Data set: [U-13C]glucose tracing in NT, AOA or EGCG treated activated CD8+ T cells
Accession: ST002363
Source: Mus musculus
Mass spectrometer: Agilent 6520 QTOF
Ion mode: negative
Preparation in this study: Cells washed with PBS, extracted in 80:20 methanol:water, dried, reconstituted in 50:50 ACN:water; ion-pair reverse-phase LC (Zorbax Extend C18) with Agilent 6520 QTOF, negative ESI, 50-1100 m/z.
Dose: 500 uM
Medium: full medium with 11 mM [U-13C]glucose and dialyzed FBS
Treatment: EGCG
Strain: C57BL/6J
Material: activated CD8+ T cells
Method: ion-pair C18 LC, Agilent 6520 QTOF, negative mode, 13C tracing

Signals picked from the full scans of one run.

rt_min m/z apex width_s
7.78 505.164 1.1e3 4
7.79 967.004 1.9e3 27
7.79 334.125 1.8e3 2
7.79 401.089 3.1e3 5
7.79 437.184 2.6e3 4
7.79 154.972 2.1e3 6
7.79 242.095 1.4e3 5
7.82 296.056 2.3e3 15
7.83 350.156 1.4e3 3
7.85 222.049 2.9e3 3
7.85 331.113 2.5e3 3
7.85 290.036 2.2e3 4
7.85 212.020 1.9e3 3
7.85 268.054 4.2e3 3
7.85 274.019 2.1e3 2
7.85 252.040 1.8e3 3
7.86 184.001 1.7e3 16
7.87 213.084 4.0e3 3
7.88 203.056 1.4e3 3
7.88 281.069 1.3e3 4
7.88 187.011 1.7e3 9
7.88 204.972 1.1e3 2
7.90 119.036 2.7e3 40
7.94 131.081 1.4e3 2
7.96 216.926 1.2e3 5
7.97 102.956 1.8e3 11
8.00 164.956 3.9e3 15
8.00 116.928 1.7e3 16
8.01 327.066 2.1e3 11
8.04 69.069 1.4e3 7
8.06 337.070 1.4e3 3
8.07 259.019 1.6e3 2
8.08 659.120 1.9e3 5
8.08 655.108 1.8e3 5
8.09 645.188 1.7e3 5
8.09 195.033 1.4e3 4
8.09 640.154 3.6e3 4
8.09 193.026 2.3e3 4
8.09 191.019 1.8e3 4
8.09 658.117 1.4e3 5
8.09 643.174 1.2e3 4
8.09 259.022 1.2e3 4
8.11 657.113 2.4e3 5
8.13 482.101 3.3e3 2
8.13 484.107 2.8e3 2
8.13 449.067 2.1e3 2
8.14 447.061 2.5e3 3
8.14 248.969 1.8e3 2
8.16 239.015 1.2e3 2
8.19 69.069 1.2e3 3
8.21 337.075 1.8e3 3
8.21 348.106 1.4e3 4
8.21 154.972 1.4e3 4
8.22 164.956 2.7e3 21
8.22 347.104 2.8e3 2
8.24 102.956 1.8e3 19
8.24 154.973 1.2e3 12
8.26 180.973 1.2e3 15
8.28 452.076 3.9e3 5
8.28 467.036 1.3e3 5
8.28 467.032 1.5e3 6
8.28 472.050 1.3e3 5
8.29 453.077 1.4e3 4
8.31 119.036 2.3e3 20
8.33 226.981 1.1e3 22
8.35 69.069 1.3e3 10
8.39 549.083 2.4e3 9
8.42 770.111 1.2e3 8
8.43 672.133 1.8e3 8
8.44 545.069 4.0e3 8
8.44 572.067 1.1e3 7
8.45 547.075 1.1e3 8
8.46 154.973 1.2e3 2
8.48 198.894 1.5e3 2
8.48 104.930 2.2e3 2
8.48 194.924 2.8e3 2
8.48 260.916 1.5e3 3
8.48 344.849 1.3e3 2
8.48 182.897 1.2e3 4
8.49 338.857 2.4e3 2
8.49 456.831 1.5e3 2
8.50 308.904 3.4e3 2
8.50 248.885 1.6e3 4
8.50 454.839 1.6e3 2
8.50 310.892 1.4e3 3
8.50 452.840 1.3e3 2
8.50 298.876 1.2e3 3
8.50 420.889 3.4e3 3
8.51 294.879 2.7e3 4
8.51 424.877 1.2e3 4
8.52 418.888 2.0e3 10
8.52 278.926 1.7e3 2
8.52 534.870 1.5e3 3
8.52 116.986 1.6e3 7
8.52 418.891 2.4e3 5
8.52 305.908 1.2e3 1
8.53 210.951 1.9e3 3
8.53 275.958 2.5e3 6
8.54 387.940 4.4e3 6
8.54 148.949 4.3e3 11
8.54 502.918 2.4e3 5
8.54 70.999 1.2e3 8
8.54 276.954 1.4e3 5
8.54 246.961 1.4e3 5
8.54 500.918 3.3e3 5
8.54 322.942 3.1e3 9
8.54 210.951 2.5e3 10
8.54 278.924 2.0e3 8
8.54 342.945 1.9e3 7
8.54 390.928 1.8e3 7
8.54 324.941 1.2e3 9
8.54 568.905 1.1e3 5
8.55 264.927 3.7e3 6
8.55 263.930 1.8e3 5
8.55 501.920 1.8e3 5
8.55 115.990 1.6e3 9
8.55 454.926 2.2e3 7
8.55 392.911 1.3e3 7
8.55 323.943 1.2e3 8
8.55 455.928 1.2e3 6
8.56 341.947 1.9e3 7
8.56 294.952 1.2e3 9
8.56 150.946 2.3e3 11
8.56 376.909 1.2e3 6
8.57 164.945 1.4e3 5
8.57 208.961 2.0e3 11
8.58 408.932 1.5e3 10
8.59 172.867 2.7e3 16
8.60 128.878 2.4e3 14
8.61 164.943 1.6e3 1
8.61 306.907 1.7e3 6
8.63 248.885 1.2e3 4
8.63 126.881 3.2e3 15
8.64 305.911 1.2e3 9
8.64 170.870 4.0e3 15
8.65 240.854 2.2e3 9
8.65 238.858 2.9e3 13
8.67 164.835 2.6e3 11
8.69 248.886 1.3e3 8
8.70 226.970 2.1e3 4
8.70 196.895 1.4e3 4
8.71 258.916 1.4e3 9
8.72 160.976 1.3e3 3
8.73 196.893 1.9e3 11
8.73 614.101 1.2e3 11
8.73 618.112 1.1e3 9
8.74 102.950 3.0e3 17
8.74 164.951 1.6e3 6
8.74 180.899 2.2e3 17
8.74 336.860 1.4e3 10
8.76 258.914 1.4e3 2
8.79 617.111 1.3e3 12
8.79 170.832 1.5e3 6
8.79 172.829 1.3e3 5
8.81 619.117 2.7e3 14
8.81 240.909 2.7e3 15
8.82 963.412 2.1e3 4
8.83 552.973 3.6e3 97
8.83 69.069 1.2e3 7
8.83 554.980 1.1e3 13
8.84 226.977 1.4e3 3
8.85 553.977 1.6e3 26
8.85 258.916 1.3e3 5
8.87 189.931 3.1e3 3
8.87 145.941 2.8e3 3
8.87 180.971 1.3e3 3
8.91 126.880 1.9e3 9
8.92 170.870 2.5e3 10
8.92 450.844 1.7e3 6
8.92 294.887 2.2e3 6
8.92 310.874 2.2e3 8
8.93 320.886 3.5e3 10
8.93 372.901 3.5e3 7
8.93 502.858 2.0e3 7
8.93 180.905 1.5e3 14
8.93 440.869 1.2e3 4
8.93 128.878 1.2e3 9
8.93 632.817 1.1e3 4
8.93 208.920 1.2e3 3
8.93 226.925 1.9e3 14
8.93 564.829 1.4e3 4
8.94 310.924 1.3e3 9
8.94 130.966 2.9e3 9
8.95 172.867 1.8e3 9
8.96 208.917 1.4e3 14
8.96 176.957 1.1e3 8
8.96 248.900 1.4e3 15
8.96 206.972 1.4e3 6
8.98 166.924 1.6e3 11
9.00 240.910 1.2e3 3
9.00 204.967 1.3e3 5
9.07 578.090 1.3e3 19
9.09 576.084 2.1e3 39
9.14 102.953 1.6e3 47
9.16 553.976 1.3e3 65
9.21 204.966 1.4e3 10
9.24 164.936 2.4e3 13
9.26 69.069 1.1e3 4
9.27 240.909 1.3e3 28
9.33 304.914 1.5e3 13
